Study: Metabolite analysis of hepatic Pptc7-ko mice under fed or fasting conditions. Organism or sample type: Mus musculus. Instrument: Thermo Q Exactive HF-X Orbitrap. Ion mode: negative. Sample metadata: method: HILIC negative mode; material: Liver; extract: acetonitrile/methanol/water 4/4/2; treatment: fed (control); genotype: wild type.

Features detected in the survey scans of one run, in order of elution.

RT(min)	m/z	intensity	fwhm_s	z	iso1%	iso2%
0.30	275.930	6.5e5	25	1	20	-
0.30	127.000	6.0e5	27	-	-	-
0.31	116.024	1.4e6	25	-	-	-
0.33	91.029	1.1e6	22	-	-	-
0.33	124.001	2.9e6	10	-	-	-
0.34	678.978	6.8e5	2	-	-	-
0.35	521.265	2.5e6	3	1	37	-
0.35	384.181	1.2e6	2	-	-	-
0.35	167.931	7.3e5	29	-	-	-
0.35	401.171	6.1e5	3	-	-	-
0.36	370.202	1.2e6	2	-	-	-
0.37	301.111	8.1e5	2	-	-	-
0.38	489.277	4.1e6	2	1	28	-
0.38	244.908	1.7e6	3	-	-	-
0.38	246.905	1.6e6	3	-	-	-
0.38	116.933	1.2e6	31	-	-	-
0.38	283.110	7.9e5	2	-	-	-
0.38	545.047	5.9e5	3	-	-	-
0.39	285.116	5.3e6	2	-	-	-
0.39	317.139	2.6e6	2	-	-	-
0.39	136.990	1.7e6	31	-	-	-
0.39	481.034	7.2e5	2	-	-	-
0.40	421.226	3.0e6	2	-	-	-
0.40	135.970	2.8e6	16	-	-	-
0.40	407.247	1.4e6	2	-	-	-
0.40	417.022	1.1e6	2	-	-	-
0.40	353.010	1.0e6	2	-	-	-
0.40	146.907	7.6e5	27	-	-	-
0.40	355.158	6.8e5	3	-	-	-
0.41	495.278	4.6e6	2	1	29	-
0.41	192.066	1.1e6	4	-	-	-
0.41	140.907	6.1e5	8	-	-	-
0.42	269.139	2.4e6	2	-	-	-
0.42	365.236	2.4e6	2	-	-	-
0.42	273.044	2.4e6	3	-	-	-
0.42	420.047	1.7e6	4	-	-	-
0.42	551.305	1.5e6	2	-	-	-
0.42	423.054	1.3e6	2	-	-	-
0.42	180.066	7.7e5	3	-	-	-
0.42	189.114	7.0e5	3	-	-	-
0.42	160.911	6.4e5	27	-	-	-
0.43	238.072	4.8e6	4	1	13	-
0.43	493.335	4.6e6	2	-	-	-
0.43	244.897	4.4e6	28	-	-	-
0.43	404.069	3.1e6	3	-	-	-
0.43	229.054	2.4e6	2	-	-	-
0.43	253.071	1.6e6	3	-	-	-
0.43	378.156	1.5e6	2	-	-	-
0.43	204.066	1.3e6	2	-	-	-
0.43	314.030	1.2e6	4	-	-	-
0.44	265.424	5.7e6	2	-	-	-
0.44	547.307	3.7e6	2	-	-	-
0.44	426.967	2.9e6	2	-	-	-
0.44	477.265	2.2e6	4	1	34	-
0.44	461.272	1.8e6	2	-	-	-
0.44	259.118	1.2e6	2	-	-	-
0.44	323.188	1.1e6	4	-	-	-
0.44	367.215	9.8e5	3	-	-	-
0.44	101.060	6.1e5	27	-	-	-
0.44	224.056	4.7e6	3	-	-	-
0.44	172.133	3.6e6	2	-	-	-
0.44	437.257	3.5e6	2	-	-	-
0.44	314.072	2.5e6	3	-	-	-
0.44	435.204	2.1e6	2	-	-	-
0.44	565.284	6.9e5	2	-	-	-
0.44	315.127	6.0e5	3	-	-	-
0.45	483.315	3.4e6	2	-	-	-
0.45	464.268	3.4e6	4	-	-	-
0.45	553.320	2.6e6	2	-	-	-
0.45	275.005	2.4e6	3	-	-	-
0.45	372.097	2.0e6	3	-	-	-
0.45	491.283	1.7e6	2	-	-	-
0.45	307.158	1.4e6	2	-	-	-
0.45	197.020	1.3e6	3	-	-	-
0.45	475.248	6.2e5	4	-	-	-
0.46	279.127	5.1e6	2	-	-	-
0.46	459.327	5.1e6	2	1	32	-
0.46	466.284	4.0e6	2	-	-	-
0.46	588.430	4.0e6	2	-	-	-
0.46	276.000	3.8e6	3	-	-	-
0.46	521.265	2.8e6	2	-	-	-
0.46	149.009	2.5e6	3	-	-	-
0.46	307.935	2.5e6	2	-	-	-
0.46	360.007	2.5e6	2	-	-	-
0.46	241.056	2.4e6	4	-	-	-
0.46	240.059	2.2e6	4	-	-	-
0.46	241.144	2.1e6	3	-	-	-
0.46	132.867	2.0e6	3	-	-	-
0.46	509.330	1.9e6	3	-	-	-
0.46	299.986	1.8e6	3	-	-	-
0.46	225.025	1.7e6	3	-	-	-
0.46	217.878	1.4e6	5	-	-	-
0.46	507.314	1.0e6	4	-	-	-
0.46	287.994	8.5e5	5	-	-	-
0.46	159.964	6.5e5	28	-	-	-
0.46	523.309	6.4e5	2	-	-	-
0.47	298.061	5.5e6	2	-	-	-
0.47	178.087	4.8e6	2	-	-	-
0.47	495.278	4.3e6	3	1	27	-
0.47	344.029	4.2e6	2	-	-	-
